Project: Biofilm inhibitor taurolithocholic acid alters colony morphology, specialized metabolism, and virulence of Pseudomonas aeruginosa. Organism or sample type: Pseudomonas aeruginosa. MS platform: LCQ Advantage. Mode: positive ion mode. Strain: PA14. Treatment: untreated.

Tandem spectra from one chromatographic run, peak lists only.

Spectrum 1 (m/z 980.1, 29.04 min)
Very strong (over 70%): 428.8. Strong (30 to 70%): 358.5	502.7. Medium (10 to 30%): 280.9	298.6	325.1	341.0	344.5	354.8	414.9.

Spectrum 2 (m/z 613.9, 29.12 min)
Very strong (over 70%): 575.0. Strong (30 to 70%): 362.0	418.1	462.9	498.8. Medium (10 to 30%): 350.7	368.4	436.8	463.8	566.7.

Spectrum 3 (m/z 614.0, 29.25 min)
Very strong (over 70%): 575.2. Strong (30 to 70%): 361.9	369.1	386.3	391.1	462.4	463.1	480.9	498.9	576.2.

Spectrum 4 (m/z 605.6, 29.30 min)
Very strong (over 70%): 594.9. Strong (30 to 70%): 410.3	493.2. Medium (10 to 30%): 202.1	417.5	418.8	482.8	549.3	595.9. Weak (up to 10%): 390.8.

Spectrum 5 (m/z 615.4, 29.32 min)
Very strong (over 70%): 569.0	569.8. Strong (30 to 70%): 203.6	344.3	457.9	458.9	502.3	558.9	571.2. Medium (10 to 30%): 345.9.

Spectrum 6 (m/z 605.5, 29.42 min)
Very strong (over 70%): 595.1. Strong (30 to 70%): 410.0	549.1. Medium (10 to 30%): 203.4	250.5	306.5	362.0	482.9	493.3	595.9.

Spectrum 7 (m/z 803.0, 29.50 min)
Very strong (over 70%): 383.3	412.9	613.4. Strong (30 to 70%): 607.7	729.5. Medium (10 to 30%): 395.8	485.3	519.1	570.1	769.8.

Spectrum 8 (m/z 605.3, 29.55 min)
Very strong (over 70%): 549.1	595.0. Strong (30 to 70%): 409.9	482.9	493.1. Medium (10 to 30%): 418.2	437.1	483.8	490.9. Weak (up to 10%): 596.0.

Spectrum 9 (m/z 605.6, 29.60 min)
Very strong (over 70%): 493.2	595.1. Strong (30 to 70%): 482.9	549.4. Medium (10 to 30%): 351.9	410.0	418.2	419.0	464.4	596.0.

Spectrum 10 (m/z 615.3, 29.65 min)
Very strong (over 70%): 569.1	570.1. Strong (30 to 70%): 202.8	259.6	427.4	456.9	571.2. Medium (10 to 30%): 238.4	519.2	615.0.

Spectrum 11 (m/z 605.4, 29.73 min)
Very strong (over 70%): 595.0. Strong (30 to 70%): 306.3	493.0	549.5. Medium (10 to 30%): 482.9. Weak (up to 10%): 360.1	362.2	369.6	371.9	437.7.

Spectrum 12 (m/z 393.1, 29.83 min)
Very strong (over 70%): 149.0. Strong (30 to 70%): 150.0	166.7	279.8. Medium (10 to 30%): 167.7	278.7. Weak (up to 10%): 151.0	260.6	261.6	280.8.

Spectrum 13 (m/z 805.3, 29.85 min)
Very strong (over 70%): 413.2	414.1. Medium (10 to 30%): 691.2	724.1. Weak (up to 10%): 609.6.

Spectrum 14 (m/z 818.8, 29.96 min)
Very strong (over 70%): 817.0. Strong (30 to 70%): 720.8. Medium (10 to 30%): 693.1	800.9.
